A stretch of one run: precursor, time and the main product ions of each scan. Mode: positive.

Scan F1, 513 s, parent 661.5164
Very strong (over 60%): 661.5168
Strong (25 to 60%): 645.5964

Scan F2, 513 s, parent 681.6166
Very strong (over 60%): 408.3199, 576.5024
Strong (25 to 60%): 383.3158, 384.3200, 407.3152
Medium (5 to 25%): 59.0631, 263.2379, 575.5004, 664.4527
Weak (up to 5%): 239.2387, 264.2392, 381.2986, 382.2982, 409.3296, 410.3316, 495.2706, 496.2631, 548.4796, 552.3423, 608.3924, 664.5501, 679.3937

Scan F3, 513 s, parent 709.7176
Very strong (over 60%): 709.7116
Strong (25 to 60%): 88.1130
Medium (5 to 25%): 604.5965, 622.6140
Weak (up to 5%): 59.0637, 236.2388, 264.2680, 282.2714, 340.2957, 496.2670, 500.1575, 576.4996, 586.5839, 604.6272, 605.5604, 612.6119, 619.4969, 622.5943, 630.6062, 630.6252

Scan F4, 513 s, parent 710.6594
Very strong (over 60%): 88.1125
Strong (25 to 60%): 339.2855, 605.5965, 669.2343
Medium (5 to 25%): 88.0727, 89.1155, 236.2410, 254.2386, 605.6199, 623.6190, 675.5755, 692.5383
Weak (up to 5%): 102.1284

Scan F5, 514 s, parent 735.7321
Very strong (over 60%): 735.7294
Strong (25 to 60%): 88.1133
Medium (5 to 25%): 282.2819, 575.4312, 630.6219, 648.6201, 718.5443
Weak (up to 5%): 184.0738, 262.2549, 264.2629, 264.2904, 314.2820, 339.2854, 447.3235, 563.4434, 575.4648, 636.6331, 733.2195

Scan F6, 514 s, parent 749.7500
Very strong (over 60%): 749.7501
Strong (25 to 60%): 102.1274
Medium (5 to 25%): 184.0711, 321.2153, 370.3536, 430.3384, 432.3477, 632.6031, 689.5424, 696.5199
Weak (up to 5%): 60.0828, 88.1124, 689.5239, 696.5515

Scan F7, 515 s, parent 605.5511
Very strong (over 60%): 605.5475
Medium (5 to 25%): 236.2322, 237.2372
Weak (up to 5%): 265.2674, 545.2590

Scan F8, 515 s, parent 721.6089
Very strong (over 60%): 721.6085
Medium (5 to 25%): 59.0634, 604.5814, 630.6082
Weak (up to 5%): 74.0993, 88.1139, 262.2503, 313.1540, 321.1987, 433.3617, 580.5405, 648.6198, 661.4624, 661.5695

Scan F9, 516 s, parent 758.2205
Very strong (over 60%): 758.2181
Medium (5 to 25%): 281.0505, 341.0174, 355.0706, 415.0352, 429.0884, 503.1054
Weak (up to 5%): 147.0647, 149.0435, 207.0291, 221.0826, 225.0456, 268.9806, 295.1007, 299.0607, 326.9654, 359.0287, 400.9863, 741.1786

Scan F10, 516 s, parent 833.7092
Very strong (over 60%): 184.0724, 536.4378, 816.6681
Strong (25 to 60%): 59.0624, 535.3422, 535.4348, 546.4510, 590.4867, 616.5019, 650.5380, 746.6014, 773.4279, 773.4757, 773.5041
Medium (5 to 25%): 186.0801, 535.4122, 536.4022, 537.4600, 562.4233, 667.5836, 743.3504, 774.4955

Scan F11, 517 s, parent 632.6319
Very strong (over 60%): 632.6326
Strong (25 to 60%): 614.6208
Medium (5 to 25%): 266.2847
Weak (up to 5%): 262.2493, 263.2548, 264.2637, 268.2974, 284.2963, 349.3483, 366.3785, 614.3919, 630.6086

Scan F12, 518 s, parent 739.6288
Very strong (over 60%): 739.6296
Medium (5 to 25%): 59.0624, 88.1141, 282.2784, 369.3564, 370.3596, 722.4899
Weak (up to 5%): 368.3714, 413.2602, 437.3396, 445.3136, 620.5167, 654.6536, 659.5085

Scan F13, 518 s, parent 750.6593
Very strong (over 60%): 88.1142
Strong (25 to 60%): 102.1295, 547.4520
Medium (5 to 25%): 103.0867, 119.0283, 163.0835, 264.2782, 278.2918, 310.3106, 439.3770, 467.4147, 519.4255, 521.4645, 549.4836, 549.5079, 575.4976, 630.6193, 644.6426, 648.6352, 690.5701, 733.5814
Weak (up to 5%): 103.1366

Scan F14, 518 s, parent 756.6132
Very strong (over 60%): 756.6078
Medium (5 to 25%): 184.0730, 365.1307, 366.1414, 437.3559, 459.3465, 461.3503, 573.4883, 597.4879, 659.5067
Weak (up to 5%): 125.1130, 173.1181, 366.1279, 435.3475, 461.3821, 485.3525, 674.5677

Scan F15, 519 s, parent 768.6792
Very strong (over 60%): 88.1139, 184.0737, 310.3048
Strong (25 to 60%): 119.0285, 283.2864, 361.2796, 495.4191, 509.4202, 579.5438, 708.6165, 751.5567
Medium (5 to 25%): 341.3044, 459.3533, 627.5573

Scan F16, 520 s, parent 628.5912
Very strong (over 60%): 593.5500, 628.5975
Medium (5 to 25%): 327.2880, 341.3076, 371.1020, 411.3432, 439.3822, 611.5540
Weak (up to 5%): 177.1154, 223.0633, 313.2720, 355.0685, 355.3173, 411.3562, 467.4084, 606.6302

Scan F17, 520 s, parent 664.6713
Very strong (over 60%): 646.6408, 664.6631
Medium (5 to 25%): 59.0626, 265.2729, 278.2882, 279.2849, 280.2760, 496.2712, 552.3282, 608.3999, 628.6249, 645.6190, 647.5392
Weak (up to 5%): 102.1267, 264.2647, 274.2063, 280.2932, 298.2793, 629.5767, 646.6815, 647.6810, 662.5536

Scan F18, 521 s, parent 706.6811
Very strong (over 60%): 547.4708
Strong (25 to 60%): 407.3168, 409.3323, 411.3420, 433.3345, 573.4860, 601.5117, 689.5637, 706.6812
Medium (5 to 25%): 59.0635, 245.2249, 261.2227, 333.2767, 383.3094, 385.3504, 435.3480, 461.3607, 519.4335, 521.4427, 671.5614
Weak (up to 5%): 265.2400, 271.2466

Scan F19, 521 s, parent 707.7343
Very strong (over 60%): 548.4733
Strong (25 to 60%): 409.3315, 410.3344, 434.3418, 547.4669, 574.4890, 602.5196, 690.5695
Medium (5 to 25%): 59.0639, 333.2771, 384.3185, 407.3128, 408.3247, 411.3440, 433.3291, 436.3509, 461.3644, 462.3593, 573.4874, 644.6188, 672.4844, 672.5543

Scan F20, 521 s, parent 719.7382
Very strong (over 60%): 719.7369
Strong (25 to 60%): 88.1134
Medium (5 to 25%): 184.0738, 369.3492, 632.6134, 637.2935, 659.4984, 660.6188, 702.5666
Weak (up to 5%): 177.1145, 209.1091, 334.2113, 632.6542

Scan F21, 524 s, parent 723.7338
Very strong (over 60%): 723.7302
Strong (25 to 60%): 88.1136
Medium (5 to 25%): 618.6215
Weak (up to 5%): 264.2701, 282.2804, 319.2286, 354.3824, 369.3532, 370.3549, 579.5340, 600.5962, 624.6462, 636.6353, 706.5214, 721.4153

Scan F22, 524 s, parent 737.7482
Very strong (over 60%): 737.7502
Strong (25 to 60%): 102.1291
Medium (5 to 25%): 59.0626, 88.1129, 618.6107, 720.5270, 720.5914
Weak (up to 5%): 264.2653, 370.3451, 418.3285, 430.3789, 450.2881, 450.3091, 579.5396, 620.6137, 620.6413, 620.6630, 632.6271, 636.6091, 636.6340, 638.6387

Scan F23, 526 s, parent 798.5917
Very strong (over 60%): 391.2829
Medium (5 to 25%): 149.0232, 167.0357, 279.1605
Weak (up to 5%): 113.1341, 184.0733, 261.1485, 408.3113, 738.5538, 738.5925, 781.5696, 781.5961

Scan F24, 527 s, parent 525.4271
Very strong (over 60%): 525.4272
Medium (5 to 25%): 259.1339

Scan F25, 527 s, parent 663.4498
Very strong (over 60%): 607.3968, 644.6445
Strong (25 to 60%): 495.2615, 645.6216, 663.4449
Medium (5 to 25%): 262.2566, 262.2674, 264.2710, 278.2845, 495.2808, 551.3091, 626.6138, 644.6230, 645.6366

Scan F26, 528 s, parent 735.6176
Very strong (over 60%): 735.6199
Medium (5 to 25%): 184.0753, 327.0775, 463.3668, 573.4816, 574.4926, 576.5020, 617.5094, 618.5778, 628.2515, 636.6393
Weak (up to 5%): 59.0630, 718.6133

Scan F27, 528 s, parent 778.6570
Very strong (over 60%): 743.6235, 778.6567
Medium (5 to 25%): 221.0491, 237.0429, 473.3351, 491.3447, 761.6244
Weak (up to 5%): 100.1118, 209.0094, 239.0650, 371.3167, 473.3195, 479.3013, 491.3695, 519.4234, 549.4662, 576.5172, 577.5192, 718.4695, 718.5509, 718.6010, 725.6086

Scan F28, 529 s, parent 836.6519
Very strong (over 60%): 836.6463
Medium (5 to 25%): 361.2739, 476.3864, 695.6294, 716.4636
Weak (up to 5%): 184.0740, 378.4212, 391.3945, 521.4547, 545.4479, 547.4487, 547.4768, 573.4934, 601.5159, 651.5349, 715.4573, 776.4091, 776.4725, 776.5594, 777.5718, 801.7118, 818.6758

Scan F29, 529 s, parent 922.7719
Very strong (over 60%): 515.4188
Strong (25 to 60%): 184.0743, 329.2141, 532.4355, 577.5196, 589.4789, 615.4961, 862.5333, 862.6058, 869.6913
Medium (5 to 25%): 277.2121, 391.2839, 532.4542, 605.4601, 631.4863, 649.4875, 747.6091, 827.6791, 837.6835, 871.7299, 887.7182, 887.7440

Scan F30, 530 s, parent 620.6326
Very strong (over 60%): 620.6310
Strong (25 to 60%): 602.6214
Medium (5 to 25%): 266.2843, 354.3746
Weak (up to 5%): 230.2490, 284.2977, 297.1534, 298.1499

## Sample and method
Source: Homo sapiens
Time: visit 1
Material: plasma
Clinical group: metabolic syndrome
Title: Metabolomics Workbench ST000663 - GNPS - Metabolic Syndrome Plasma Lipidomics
